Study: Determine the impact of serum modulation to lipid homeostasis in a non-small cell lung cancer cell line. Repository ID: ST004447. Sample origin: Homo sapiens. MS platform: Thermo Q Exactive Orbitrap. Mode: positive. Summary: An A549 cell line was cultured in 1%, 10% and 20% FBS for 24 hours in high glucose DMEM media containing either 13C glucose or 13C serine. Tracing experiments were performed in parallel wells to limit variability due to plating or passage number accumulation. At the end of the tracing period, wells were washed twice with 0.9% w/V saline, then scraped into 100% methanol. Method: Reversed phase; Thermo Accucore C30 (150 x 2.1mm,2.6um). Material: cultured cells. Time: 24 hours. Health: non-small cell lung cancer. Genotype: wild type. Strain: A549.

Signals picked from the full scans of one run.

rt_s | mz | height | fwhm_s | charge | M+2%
1455 | 867.817 | 2.0e7 | 6 | 1 | 15
1455 | 872.772 | 2.3e6 | 6 | 1 | -
1468 | 905.827 | 7.1e6 | 7 | 1 | 45
1468 | 902.817 | 4.3e6 | 7 | 1 | 30
1468 | 917.866 | 1.7e6 | 10 | 1 | 109
1468 | 915.859 | 1.4e6 | 9 | 1 | -
1468 | 921.880 | 1.3e6 | 9 | 1 | 60
1470 | 889.844 | 6.9e6 | 7 | 1 | -
1470 | 885.831 | 2.6e6 | 7 | 1 | -
1470 | 909.910 | 1.9e6 | 8 | 1 | 62
1471 | 879.811 | 1.1e7 | 7 | 1 | 43
1471 | 876.801 | 9.4e6 | 7 | 1 | 26
1471 | 891.851 | 8.1e6 | 7 | 1 | 88
1471 | 895.864 | 4.9e6 | 7 | 1 | 60
1471 | 887.838 | 4.8e6 | 7 | 1 | -
1471 | 901.884 | 3.4e6 | 7 | 1 | 107
1471 | 905.897 | 3.3e6 | 7 | 1 | 86
1471 | 899.877 | 2.6e6 | 8 | 1 | -
1473 | 859.815 | 1.8e6 | 7 | - | -
1473 | 891.922 | 1.2e6 | 7 | 1 | 77
1473 | 857.809 | 1.2e6 | 7 | 1 | -
1473 | 865.836 | 5.6e6 | 7 | 1 | 89
1473 | 875.869 | 4.9e6 | 7 | 1 | 100
1473 | 850.786 | 4.6e6 | 7 | 1 | 23
1473 | 863.829 | 4.5e6 | 7 | 1 | -
1473 | 853.796 | 4.0e6 | 7 | 1 | 42
1473 | 873.863 | 3.9e6 | 7 | 1 | -
1473 | 861.822 | 3.0e6 | 7 | 1 | -
1473 | 883.895 | 1.9e6 | 7 | 1 | 73
1473 | 860.819 | 1.7e6 | 7 | - | -
1473 | 887.908 | 1.3e6 | 7 | 1 | 99
1474 | 879.882 | 4.1e6 | 7 | 1 | 74
1474 | 869.849 | 3.5e6 | 7 | 1 | 99
1476 | 853.867 | 1.1e6 | 7 | 1 | 88
1476 | 847.847 | 1.0e6 | 6 | 1 | -
1477 | 824.770 | 4.1e6 | 8 | 1 | 17
1477 | 849.854 | 1.4e6 | 6 | 1 | 89
1492 | 947.880 | 2.6e6 | 6 | 1 | 17
1497 | 714.618 | 1.4e7 | 8 | 1 | 14
1497 | 369.351 | 3.2e6 | 7 | 1 | 3
1497 | 719.573 | 2.2e6 | 7 | 1 | 15
1511 | 933.858 | 1.0e6 | 9 | 1 | 96
1516 | 907.843 | 3.9e6 | 8 | 1 | 65
1516 | 904.833 | 2.9e6 | 8 | 1 | 29
1516 | 919.883 | 2.1e6 | 9 | 1 | 102
1516 | 923.896 | 1.8e6 | 9 | 1 | 60
1516 | 917.876 | 1.6e6 | 9 | 1 | -
1520 | 905.907 | 1.8e6 | 8 | 1 | 100
1520 | 690.618 | 4.2e6 | 7 | 1 | 11
1520 | 893.867 | 2.7e6 | 7 | 1 | 98
1520 | 881.827 | 2.7e6 | 7 | 1 | 55
1520 | 891.861 | 2.0e6 | 7 | 1 | -
1520 | 897.881 | 1.9e6 | 7 | 1 | 71
1520 | 903.900 | 1.6e6 | 7 | 1 | -
1520 | 909.920 | 1.4e6 | 7 | 1 | 66
1520 | 369.351 | 1.4e6 | 9 | 1 | -
1520 | 901.894 | 1.3e6 | 7 | 1 | -
1520 | 889.854 | 1.3e6 | 8 | 1 | -
1521 | 878.817 | 2.4e6 | 7 | 1 | 28
1526 | 852.802 | 2.0e6 | 7 | 1 | 19
1526 | 716.634 | 1.1e6 | 8 | 1 | 22
1534 | 742.649 | 1.1e6 | 7 | 1 | 68
1548 | 647.646 | 2.7e6 | 7 | 1 | 9
1551 | 640.602 | 2.2e6 | 7 | 1 | 9
1555 | 369.351 | 2.4e6 | 14 | 1 | -
1556 | 666.618 | 3.6e6 | 7 | 1 | 11
1558 | 699.678 | 6.4e6 | 7 | 1 | 10
1558 | 376.395 | 1.8e6 | 11 | 1 | 4
1564 | 725.693 | 3.4e6 | 7 | 1 | 11
1576 | 880.833 | 1.0e6 | 9 | - | -
1607 | 675.677 | 3.3e6 | 7 | 1 | 10
1607 | 376.395 | 1.7e6 | 8 | 1 | 5
1609 | 369.351 | 5.7e6 | 9 | 1 | 4
1609 | 673.588 | 1.1e6 | 9 | 1 | 14
1609 | 668.634 | 9.5e6 | 8 | 1 | 15
1610 | 1319.233 | 1.4e6 | 7 | 1 | 56
1624 | 642.618 | 1.8e6 | 7 | 1 | 10
1747 | 569.299 | 2.2e7 | 1119 | 1 | -
1747 | 320.170 | 1.2e7 | 982 | 1 | -
1748 | 392.191 | 5.3e6 | 981 | - | -
1750 | 641.320 | 1.3e6 | 1077 | - | -
1762 | 338.341 | 2.9e6 | 875 | - | -
1776 | 371.101 | 1.0e6 | 935 | - | -
1818 | 568.296 | 7.5e7 | 1119 | - | -
1818 | 640.317 | 5.0e6 | 1119 | - | -
1818 | 514.286 | 2.5e6 | 982 | 1 | -
1940 | 341.108 | 1.1e6 | 905 | - | -
2062 | 239.106 | 9.8e6 | 68 | 1 | 1
2062 | 261.088 | 2.5e6 | 64 | - | -
2066 | 283.070 | 2.3e6 | 69 | - | -
2066 | 255.101 | 1.4e6 | 59 | - | -
2082 | 573.251 | 5.9e6 | 51 | 1 | -
2082 | 397.146 | 1.4e6 | 74 | - | -
2083 | 325.125 | 4.2e6 | 64 | - | -
2089 | 589.225 | 1.7e6 | 49 | - | -
